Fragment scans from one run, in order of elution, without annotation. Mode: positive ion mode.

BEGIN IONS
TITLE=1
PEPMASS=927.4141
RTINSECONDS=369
85.1029 49
89.0579 72
133.0894 56
144.0741 59
147.1177 84
171.1114 49
185.1046 53
197.1289 59
223.1568 48
249.1607 49
297.2564 58
365.2463 58
425.2809 81
489.3484 49
703.7333 48
718.0973 55
747.3518 104
790.7520 50
804.5031 56
807.3738 63
859.5479 61
867.4071 245
868.4042 104
923.0759 75
923.4842 52
925.4387 138
925.5681 128
927.4231 999
END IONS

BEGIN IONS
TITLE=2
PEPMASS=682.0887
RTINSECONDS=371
80.0547 211
87.0461 239
89.0591 808
117.0902 174
127.1451 176
133.0868 752
175.0980 188
177.1095 561
210.1181 216
221.1362 195
243.1477 287
247.2069 308
265.1645 320
291.2282 249
311.2005 209
335.2479 214
347.2121 184
355.2302 172
385.1779 921
451.2311 339
495.2564 186
674.4179 285
675.0958 180
676.0765 264
679.4559 245
680.0995 896
680.4376 540
682.0861 999
END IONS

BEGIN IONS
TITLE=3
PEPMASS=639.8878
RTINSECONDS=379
87.0430 47
89.0602 133
121.0654 68
133.0848 270
147.0796 39
155.0974 45
165.0896 63
166.0930 60
177.1122 117
199.1267 101
221.1384 117
247.2078 46
248.2095 41
291.2291 120
459.2719 40
495.2592 40
519.2948 50
565.3214 43
576.3446 46
579.3138 69
628.3959 115
628.8955 84
629.3936 50
636.9063 576
637.3566 87
637.4091 296
637.9047 145
639.8865 999
END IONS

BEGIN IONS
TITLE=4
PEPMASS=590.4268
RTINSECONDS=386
85.1011 82
102.0690 81
127.1495 68
128.1527 60
133.0867 324
134.0890 52
139.1136 47
147.0803 58
165.0914 58
177.1114 95
221.1349 65
243.1192 50
243.1472 68
247.2094 167
248.2140 79
265.1632 53
274.1859 48
287.1567 72
291.2295 111
292.2381 56
391.2427 56
413.2404 58
573.3973 345
574.4034 57
587.4056 105
588.4077 51
588.4439 51
590.4295 999
END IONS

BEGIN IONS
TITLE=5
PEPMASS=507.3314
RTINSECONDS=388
85.1003 9
89.0595 8
91.0772 9
121.0616 16
138.0623 10
155.0656 10
165.0916 23
171.0662 18
200.1009 13
202.1268 11
207.7658 8
210.0526 8
214.1263 8
217.1229 11
226.1664 9
228.8470 9
254.1442 10
261.8216 8
265.1590 10
312.9116 13
340.8166 11
382.2030 9
413.2231 9
421.2162 21
454.8539 9
504.3018 11
505.3235 14
507.3280 999
END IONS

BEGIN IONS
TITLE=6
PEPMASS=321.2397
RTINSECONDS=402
107.0670 50
121.0655 65
133.0875 87
145.0902 60
151.0932 95
191.1809 60
193.0455 57
213.2200 57
225.1132 42
257.8005 42
280.8610 55
283.2690 52
319.1680 55
319.2239 115
319.2801 47
321.2423 999
END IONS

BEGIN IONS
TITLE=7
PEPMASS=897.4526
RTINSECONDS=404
115.0793 46
131.0873 92
141.0682 46
265.1571 46
291.2354 95
294.2305 51
390.2471 52
420.1793 52
477.2963 55
586.3837 50
597.3513 72
599.2930 58
657.3672 64
751.5767 60
775.4440 62
777.4006 109
778.3913 50
811.4933 48
816.4415 50
837.4196 162
838.4282 82
893.5856 55
894.0745 55
894.5292 87
894.6154 59
895.4760 410
895.5942 109
897.4503 999
END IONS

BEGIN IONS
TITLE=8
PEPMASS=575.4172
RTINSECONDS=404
80.0547 79
89.0586 170
101.0699 62
119.0848 49
133.0847 107
134.0885 51
149.1337 86
155.1102 66
166.0975 76
188.1075 60
199.1179 51
203.7727 49
210.1196 96
217.1067 108
232.1286 83
243.1502 97
259.2432 100
283.2639 63
327.1098 65
342.7626 52
379.2841 57
439.2959 94
482.7600 51
499.3310 102
518.3239 56
519.3196 70
572.3461 56
575.4144 999
END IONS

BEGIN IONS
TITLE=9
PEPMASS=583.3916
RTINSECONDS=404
89.0593 81
103.0399 54
117.0914 45
131.0808 39
133.0889 97
175.0978 46
177.1113 82
183.2168 48
199.1255 51
221.1304 61
256.1580 43
320.7584 37
323.8556 40
325.2740 36
375.2672 37
401.2680 187
461.2859 247
462.2922 38
484.2584 35
521.3032 268
522.3105 125
548.4059 37
571.9030 47
574.3906 58
580.3396 46
581.3265 999
581.8591 37
583.3888 39
END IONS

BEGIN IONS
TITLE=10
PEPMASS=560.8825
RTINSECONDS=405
80.0534 270
89.0604 690
124.0793 261
133.0825 999
155.0950 217
175.0961 225
175.1485 190
177.1115 429
188.1057 447
199.1228 429
210.1171 424
232.1281 296
243.1494 239
254.9476 199
259.2427 654
325.6770 181
345.2482 305
363.7207 186
377.2188 248
379.2817 261
439.3031 274
458.7892 292
461.2544 208
550.3875 203
552.8242 212
552.8727 300
559.3389 279
560.8784 398
END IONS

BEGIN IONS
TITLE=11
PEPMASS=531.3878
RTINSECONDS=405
89.0559 37
91.0632 34
99.1227 43
103.0470 43
117.0556 32
121.1040 29
133.0841 176
146.0806 31
146.0911 42
166.0823 36
177.1096 44
210.1126 31
221.1261 29
222.1438 63
231.2069 29
254.1446 36
255.2368 31
257.1851 29
272.1000 42
408.2007 29
410.0039 30
413.2647 38
428.7416 39
482.3322 51
496.7757 38
528.8047 42
529.3116 42
531.3845 999
END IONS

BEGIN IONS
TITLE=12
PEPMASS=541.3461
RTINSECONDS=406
85.0997 85
89.0586 271
111.0711 60
117.0933 53
121.0982 56
124.0812 66
133.0694 45
133.0861 194
154.9730 58
159.0964 55
177.1119 60
178.1137 52
199.1260 49
221.1380 89
243.1590 61
276.1597 88
301.2115 64
301.7183 52
433.8037 60
439.2455 70
523.8204 47
530.3470 146
530.8582 95
531.3507 52
538.8735 95
539.0880 50
539.3778 191
541.3442 999
END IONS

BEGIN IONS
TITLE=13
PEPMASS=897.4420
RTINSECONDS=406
89.0578 46
129.0711 160
136.8361 60
305.2149 51
335.2723 81
336.2787 51
419.3511 48
537.3193 166
597.3351 137
635.4025 54
657.3719 94
657.6994 81
658.3768 74
757.4062 48
777.4012 74
835.4470 55
837.4278 138
838.4320 83
862.1329 51
893.3626 58
893.5427 66
894.0297 72
894.5408 48
894.5966 58
895.4003 49
895.4500 232
895.5927 221
897.4487 999
END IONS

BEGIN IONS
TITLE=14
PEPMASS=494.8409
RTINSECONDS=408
85.0990 201
87.0452 197
89.0594 999
99.1151 229
109.1041 165
111.0775 173
127.1511 173
133.0835 757
177.1127 322
188.1005 459
210.1180 354
232.1269 354
254.1415 278
271.2589 185
301.2292 169
315.2355 226
323.2361 278
333.1924 354
375.2492 628
376.2533 189
395.2374 342
419.2273 173
435.2683 725
486.3020 218
486.3304 310
486.8326 354
487.3309 383
493.3150 789
END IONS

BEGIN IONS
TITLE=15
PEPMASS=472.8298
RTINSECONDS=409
85.0994 239
89.0602 999
107.0711 90
113.1286 100
133.0866 639
144.0771 84
163.1448 92
166.0899 239
168.1221 80
177.1132 403
188.1053 180
210.1129 168
221.1428 139
227.2366 133
251.0449 121
254.1456 266
265.1626 115
301.2177 180
323.7401 98
351.2089 94
362.2352 106
363.1671 121
373.2272 225
419.2280 129
464.3123 440
464.8154 178
469.8723 113
472.8274 164
END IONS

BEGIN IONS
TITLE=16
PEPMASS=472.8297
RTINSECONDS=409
80.0576 206
85.1028 417
86.9325 221
89.0585 942
97.0667 263
133.0840 865
155.0967 196
166.0894 278
177.1127 618
188.1027 752
210.1256 407
232.1316 402
251.0474 278
254.1442 335
271.2690 299
276.1547 530
307.1104 433
362.2267 268
373.2175 598
377.2024 258
389.2758 190
411.1986 190
419.2281 216
461.8325 304
462.3335 201
464.3166 999
464.8200 412
472.8290 355
END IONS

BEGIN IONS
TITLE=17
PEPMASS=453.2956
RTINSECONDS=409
80.0556 18
89.0594 215
102.0651 20
124.0802 18
131.0716 39
133.0864 228
144.0784 17
151.0945 20
166.0890 36
177.1109 169
183.2120 28
188.1032 45
189.1025 18
199.1260 19
210.1181 42
221.1395 62
232.1324 32
271.2693 38
290.2247 19
298.1714 17
309.1853 21
351.1999 52
442.2980 59
442.8077 26
443.4898 26
450.8122 21
451.3001 20
453.2932 999
END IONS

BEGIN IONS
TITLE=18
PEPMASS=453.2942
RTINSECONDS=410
86.1042 16
89.0609 45
117.0929 13
131.0713 14
133.0863 94
144.0767 37
155.0988 21
166.0836 43
177.1189 26
183.0460 14
188.1043 57
195.1297 16
199.1295 15
210.1149 49
217.1040 13
231.1271 16
232.1314 22
279.2001 15
329.2069 16
341.7178 16
351.1949 30
351.7116 21
442.2996 42
442.8028 17
442.8306 16
450.7900 21
451.3070 26
453.2945 999
END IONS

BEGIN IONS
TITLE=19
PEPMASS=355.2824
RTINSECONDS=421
95.0146 118
99.0621 59
107.0528 26
111.0622 27
117.0690 86
121.0682 26
121.0999 33
125.1367 32
131.0889 25
132.0847 39
145.1019 41
161.0983 28
204.1743 30
227.1052 37
236.9764 25
251.2732 42
313.1760 30
313.2895 77
331.3012 200
332.3070 51
338.3548 38
348.7073 33
349.3127 30
351.3116 32
353.2090 39
353.2816 48
353.3539 53
355.2792 999
END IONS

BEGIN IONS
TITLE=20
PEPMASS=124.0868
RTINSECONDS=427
99.9470 16
124.0865 999
END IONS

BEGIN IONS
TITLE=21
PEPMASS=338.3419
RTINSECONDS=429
95.0919 96
97.0647 69
97.0966 61
111.0786 80
113.1286 94
119.0847 72
131.0676 94
137.1301 50
141.1246 74
156.1364 83
168.1449 52
171.1390 91
226.1242 124
226.2162 116
233.2258 61
247.2354 69
277.2116 61
279.0817 55
291.9460 69
303.3086 66
321.2542 52
321.3051 140
322.3083 88
338.3430 999
END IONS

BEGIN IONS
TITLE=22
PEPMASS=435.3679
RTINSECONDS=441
85.1021 320
89.0592 721
98.9832 659
116.9876 82
122.9366 57
124.0786 74
125.1343 76
133.0823 306
134.0728 68
134.0891 133
171.1215 59
177.1133 238
195.1269 62
197.2325 62
216.9444 116
221.1323 133
228.9869 62
239.1483 540
240.1455 57
267.1574 71
267.1838 150
269.2148 99
283.2561 79
285.2796 85
356.2951 91
360.1913 71
378.2613 99
435.3698 999
END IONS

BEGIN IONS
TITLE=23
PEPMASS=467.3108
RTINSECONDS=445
81.0677 31
89.0586 223
90.0653 31
102.0666 53
133.0856 140
134.0865 58
144.0752 34
159.0902 32
166.0903 59
175.0971 39
176.1139 32
177.1113 77
188.0746 60
188.1031 90
195.1245 32
210.1117 53
219.1137 38
232.1310 60
233.1355 43
243.1460 35
254.1434 35
289.1734 51
307.1812 34
345.2935 34
351.2029 33
371.2254 32
456.3218 88
467.3092 999
END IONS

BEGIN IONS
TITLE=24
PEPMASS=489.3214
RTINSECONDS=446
85.0989 41
89.0573 163
113.1233 36
125.1283 57
134.0899 46
166.0904 176
167.1791 35
177.0994 55
189.1068 38
234.1300 46
254.1465 41
333.1909 46
351.2130 49
373.1983 107
373.2325 72
377.2152 41
435.2346 47
436.2226 36
450.2551 44
478.3316 44
478.7880 36
479.2935 52
479.4820 36
483.0724 39
486.2845 47
487.2379 44
487.3158 174
489.3223 999
END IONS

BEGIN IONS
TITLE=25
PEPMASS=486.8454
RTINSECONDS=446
83.0532 336
85.0999 272
87.0799 272
89.0611 999
118.0922 227
121.0989 272
133.0834 527
144.0774 518
151.1451 227
166.0925 836
177.1155 472
186.9590 436
188.1027 999
210.1185 608
211.2416 272
219.1187 318
221.1387 336
246.8932 272
299.2980 291
315.7362 309
362.2255 309
373.0536 254
373.1707 272
373.2086 681
373.7303 254
391.1880 236
478.3311 917
479.3227 345
END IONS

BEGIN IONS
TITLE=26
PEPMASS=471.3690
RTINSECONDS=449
89.0485 832
95.0851 571
116.0681 571
117.0575 523
135.1167 737
159.0952 523
184.9783 523
188.0689 523
190.0832 999
205.0931 690
281.1880 476
302.1765 571
309.2872 904
328.2779 381
342.2733 381
357.2644 476
388.2445 737
411.3105 595
432.9684 381
468.2100 547
468.5402 523
469.3312 928
END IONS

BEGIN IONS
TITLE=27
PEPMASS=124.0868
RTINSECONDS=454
83.0534 30
124.0861 999
END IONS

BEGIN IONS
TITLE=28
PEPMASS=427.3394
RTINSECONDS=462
83.0824 10
86.0929 8
101.0583 14
110.0306 10
118.0638 8
120.0790 60
145.1051 12
158.9726 8
166.0867 125
175.1353 13
189.0118 8
203.0812 11
263.8425 7
267.2342 12
297.9254 14
337.2169 10
404.2603 11
409.6972 10
412.3068 7
425.3421 11
427.3402 999
END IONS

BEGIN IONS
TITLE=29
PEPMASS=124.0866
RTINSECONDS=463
84.0444 37
124.0867 999
END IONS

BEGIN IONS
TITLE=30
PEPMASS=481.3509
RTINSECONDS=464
98.9842 34
101.0716 57
119.0854 27
175.1379 33
176.8881 31
199.0889 27
208.8847 41
224.2090 34
257.1627 41
284.2652 49
357.3381 27
358.9837 39
360.2352 41
362.2305 40
463.3476 23
463.3882 29
481.3475 999
END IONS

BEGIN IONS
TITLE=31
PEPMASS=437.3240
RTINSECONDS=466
85.0999 40
87.0442 83
98.9835 999
116.9942 140
133.0318 78
140.1495 55
175.0901 49
267.1788 62
281.1283 45
319.1796 53
376.1778 36
377.2381 42
383.3386 42
410.2846 53
415.1789 38
422.3334 34
434.6566 34
435.2536 42
437.3257 532
END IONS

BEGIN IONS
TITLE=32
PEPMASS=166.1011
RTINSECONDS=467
124.0864 999
125.0811 70
126.0775 47
148.0855 57
END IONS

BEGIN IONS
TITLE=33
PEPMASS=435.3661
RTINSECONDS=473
98.9824 999
113.1268 87
131.0736 113
164.9971 68
195.0035 103
209.0997 78
213.2174 74
267.1702 100
365.1866 68
373.3368 74
378.3008 71
406.2016 52
433.3031 71
END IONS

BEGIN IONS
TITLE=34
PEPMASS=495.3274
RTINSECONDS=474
81.0717 58
85.1023 156
87.0420 80
89.0596 376
98.9820 77
131.0667 55
133.0851 349
144.0833 63
156.9595 91
177.1066 91
177.9180 60
189.0635 126
205.0956 69
221.1363 52
299.2888 99
301.7232 96
311.2932 999
312.2906 239
315.3074 69
333.1904 66
421.8277 74
425.2804 55
425.3350 60
435.3604 102
480.4181 55
493.2946 66
493.3783 60
495.3234 823
END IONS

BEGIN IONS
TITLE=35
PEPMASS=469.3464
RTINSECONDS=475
110.1064 84
138.1322 115
171.0115 72
183.1779 72
191.1762 93
194.9361 68
195.1989 78
212.9559 78
219.2072 90
252.2708 68
280.8458 78
286.9122 59
289.2944 100
290.2290 190
346.1852 100
347.2172 68
382.2792 93
411.3665 56
413.9199 115
465.8410 59
466.5357 68
466.9189 103
467.5310 68
469.3524 999
END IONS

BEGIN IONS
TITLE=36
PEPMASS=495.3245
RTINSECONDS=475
80.0550 22
87.0448 27
89.0609 120
90.0607 36
111.0713 20
133.0848 158
137.1305 22
142.0820 23
155.1018 23
165.1622 16
177.1096 115
179.1500 16
188.0721 21
191.1768 25
219.1216 21
221.1192 17
239.2611 19
257.0739 19
283.1787 16
299.2729 19
311.2913 322
312.2919 39
377.3378 26
461.2868 20
477.4222 18
493.2325 19
493.3843 16
495.3229 999
END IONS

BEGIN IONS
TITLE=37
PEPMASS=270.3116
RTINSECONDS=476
142.0309 67
151.1156 58
170.1954 107
230.1316 81
268.2632 73
270.3122 999
END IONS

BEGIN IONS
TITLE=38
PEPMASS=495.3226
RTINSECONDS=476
87.0447 44
89.0604 29
111.0427 24
117.0951 23
133.0860 34
155.0993 28
177.1158 24
186.0769 22
207.2086 21
224.0443 26
237.1231 22
249.2619 33
254.1477 22
269.2871 25
311.2941 207
312.2982 71
351.6869 25
366.2509 22
435.3702 27
436.3676 25
439.2877 25
455.0907 24
457.3337 28
481.2543 22
491.1831 33
493.3013 28
493.5515 23
495.3221 999
END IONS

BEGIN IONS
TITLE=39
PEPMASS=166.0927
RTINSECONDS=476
83.0610 38
124.0853 439
140.9226 118
148.0866 94
149.0833 54
166.0965 999
END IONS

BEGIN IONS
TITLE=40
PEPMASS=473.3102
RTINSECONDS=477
87.0424 54
89.0580 80
133.0859 67
135.1194 54
146.0944 46
174.0174 70
199.9917 80
235.9673 57
239.9280 51
248.1172 72
255.0879 46
307.1104 46
308.2180 93
311.2914 317
340.2082 57
373.2219 59
384.7451 64
410.7510 46
419.2468 46
454.3856 49
462.2986 51
468.6905 44
471.3268 206
473.3156 999
END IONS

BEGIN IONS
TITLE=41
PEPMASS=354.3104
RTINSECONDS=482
75.0244 64
77.0055 73
79.0196 91
85.0469 64
89.0430 91
93.0345 70
95.0143 166
100.0660 85
101.0411 67
114.0793 67
124.0930 97
131.0884 61
145.1014 130
149.0945 51
189.1716 73
222.1875 64
231.1396 73
232.1973 51
254.2914 48
313.2943 400
314.2962 133
322.3350 76
331.3049 999
332.3031 297
349.2966 82
350.3163 64
354.3151 612
END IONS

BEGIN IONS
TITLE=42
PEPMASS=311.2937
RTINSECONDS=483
81.0705 28
83.0871 31
87.0541 38
88.0776 92
101.0826 25
117.0704 30
121.0586 28
164.7984 34
166.9818 26
172.8443 23
198.1133 35
215.8720 34
255.2276 30
285.0668 36
292.3081 20
308.8922 36
309.2816 29
311.2959 999
END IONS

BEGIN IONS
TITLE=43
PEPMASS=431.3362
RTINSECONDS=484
85.1069 36
95.0874 24
98.9873 42
120.0789 245
126.0200 22
131.0483 27
144.0539 25
148.0686 28
166.0480 32
166.0865 105
177.1664 42
179.0014 36
213.0058 31
230.0122 50
311.2946 999
312.2989 267
313.2433 20
313.2990 38
429.2999 20
END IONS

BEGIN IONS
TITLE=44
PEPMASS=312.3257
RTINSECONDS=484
85.0881 8
88.0755 91
98.1058 19
121.0653 18
129.0675 12
131.0909 9
168.0378 11
197.0434 15
270.2817 35
295.2323 11
308.3770 8
309.7007 11
309.7652 9
312.3274 999
END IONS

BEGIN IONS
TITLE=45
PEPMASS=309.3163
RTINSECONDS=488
85.1011 450
97.1007 599
109.0993 524
110.0232 650
121.0974 699
204.8905 674
237.1142 650
269.1359 574
270.2470 574
270.2787 999
291.0367 400
END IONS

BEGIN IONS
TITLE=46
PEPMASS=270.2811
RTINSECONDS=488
83.0780 33
85.1017 36
95.0877 44
98.0931 30
99.1174 33
145.1027 33
172.1782 33
187.9756 32
205.1970 26
210.9457 41
227.2542 29
245.9366 29
256.1166 35
270.2790 999
END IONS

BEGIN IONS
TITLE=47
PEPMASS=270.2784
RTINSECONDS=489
84.0805 70
93.0702 30
99.1155 27
123.1154 30
131.0827 34
140.1477 38
154.1590 36
252.2701 35
253.2705 31
254.1385 27
270.2804 999
END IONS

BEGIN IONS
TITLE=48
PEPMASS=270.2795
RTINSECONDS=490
84.0820 79
114.1292 66
185.7734 81
230.1236 57
231.1233 42
270.2802 999
END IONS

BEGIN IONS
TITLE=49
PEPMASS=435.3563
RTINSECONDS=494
85.0988 30
98.9833 999
100.9858 41
116.9932 100
147.0931 24
180.9769 32
195.9890 25
196.9795 28
198.9881 37
213.0105 36
268.1836 29
269.2497 34
283.0675 37
297.8091 38
300.3369 41
301.0735 36
311.2936 90
433.2914 38
433.3723 40
END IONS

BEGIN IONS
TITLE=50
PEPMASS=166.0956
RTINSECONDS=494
84.0390 42
85.0374 36
123.0824 62
124.0875 999
125.0703 129
125.0856 104
126.0723 44
148.0828 146
149.0894 53
166.0956 735
END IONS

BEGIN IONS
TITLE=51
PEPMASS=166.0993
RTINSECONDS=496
84.0458 50
107.0471 33
124.0854 661
125.0837 112
125.9318 33
138.0997 42
142.9673 35
150.0641 45
166.0985 999
END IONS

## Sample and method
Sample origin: Homo sapiens
Acquired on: maXis impact HD
Study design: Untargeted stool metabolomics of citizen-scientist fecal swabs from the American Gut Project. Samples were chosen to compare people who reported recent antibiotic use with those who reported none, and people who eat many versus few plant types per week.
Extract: 90% ethanol-water
Method: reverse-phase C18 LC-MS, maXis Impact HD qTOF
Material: stool (fecal swab)
Study: American Gut Phase 1 - Metabolomics
